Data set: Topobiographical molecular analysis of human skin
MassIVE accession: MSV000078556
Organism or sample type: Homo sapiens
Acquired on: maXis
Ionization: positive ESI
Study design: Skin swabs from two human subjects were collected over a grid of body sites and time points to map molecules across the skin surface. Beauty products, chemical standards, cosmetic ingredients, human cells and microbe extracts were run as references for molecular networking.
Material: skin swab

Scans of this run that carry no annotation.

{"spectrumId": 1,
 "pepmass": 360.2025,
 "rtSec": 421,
 "mz": [105.0335, 106.0372, 158.9632, 163.0757, 164.0768, 184.8856],
 "ab": [50, 9, 8, 100, 18, 7]}

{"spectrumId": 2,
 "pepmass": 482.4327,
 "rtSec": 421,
 "mz": [133.0842, 161.1136, 177.1120, 221.1360, 271.2650, 283.1740, 284.1838, 315.2873, 465.3774, 466.3828],
 "ab": [17, 8, 12, 6, 18, 30, 8, 8, 100, 26]}

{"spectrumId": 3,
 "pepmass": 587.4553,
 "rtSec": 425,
 "mz": [133.0835, 369.1501, 458.3278, 509.4034, 578.9197, 579.4120, 579.9128, 580.4025, 581.3824, 581.9003],
 "ab": [30, 29, 32, 41, 62, 100, 70, 29, 79, 49]}

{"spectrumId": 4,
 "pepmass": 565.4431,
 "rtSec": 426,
 "mz": [102.0661, 117.0900, 133.0864, 333.1830, 367.7533, 510.0117, 556.8973, 557.4006, 559.3851, 559.8768],
 "ab": [21, 35, 27, 22, 22, 20, 100, 50, 29, 28]}

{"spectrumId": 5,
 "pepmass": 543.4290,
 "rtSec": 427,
 "mz": [133.0857, 221.1349, 408.3692, 526.8759, 534.8839, 535.3834, 536.4120, 537.3643, 537.8625, 538.3663],
 "ab": [15, 12, 12, 17, 100, 56, 13, 38, 17, 13]}

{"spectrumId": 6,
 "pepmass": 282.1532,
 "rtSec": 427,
 "mz": [207.0936, 209.1050, 215.1019, 222.1155, 231.1148, 241.1220, 242.1296, 243.1188, 252.1275, 264.1270],
 "ab": [53, 30, 43, 100, 48, 60, 41, 36, 44, 70]}

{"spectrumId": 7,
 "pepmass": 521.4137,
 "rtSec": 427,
 "mz": [133.0840, 177.1096, 221.1408, 417.2421, 512.8710, 513.3748, 513.8741, 515.3452, 515.8578, 517.3248],
 "ab": [15, 16, 17, 10, 100, 42, 35, 18, 12, 11]}

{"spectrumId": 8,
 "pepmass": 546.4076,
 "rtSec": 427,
 "mz": [133.0894, 265.1622, 534.8730, 535.3843, 535.8907, 543.3958, 543.9000, 544.3194, 544.4017, 544.8936],
 "ab": [27, 18, 28, 51, 29, 90, 100, 23, 43, 36]}

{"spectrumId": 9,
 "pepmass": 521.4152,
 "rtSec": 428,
 "mz": [133.0846, 285.2761, 361.7352, 407.2532, 414.7724, 512.8724, 513.3712, 513.8723, 515.3473, 518.9790],
 "ab": [15, 14, 14, 12, 12, 100, 75, 26, 19, 14]}

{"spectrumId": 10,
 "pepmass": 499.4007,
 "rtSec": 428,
 "mz": [133.0854, 177.1122, 285.2756, 329.2981, 354.2233, 490.8592, 491.3578, 491.8622, 493.3351, 493.8369],
 "ab": [14, 12, 13, 11, 13, 100, 86, 52, 57, 40]}

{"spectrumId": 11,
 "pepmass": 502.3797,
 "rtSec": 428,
 "mz": [133.0854, 393.2469, 490.8535, 491.3594, 491.8647, 493.3366, 493.8366, 499.3711, 499.8731, 500.3746],
 "ab": [25, 24, 91, 76, 48, 46, 37, 100, 65, 26]}

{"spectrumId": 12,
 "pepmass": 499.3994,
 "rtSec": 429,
 "mz": [133.0842, 329.3111, 374.2603, 392.7476, 490.8579, 491.3582, 491.8594, 493.3366, 493.8393, 494.3313],
 "ab": [9, 10, 8, 11, 100, 51, 15, 21, 13, 10]}
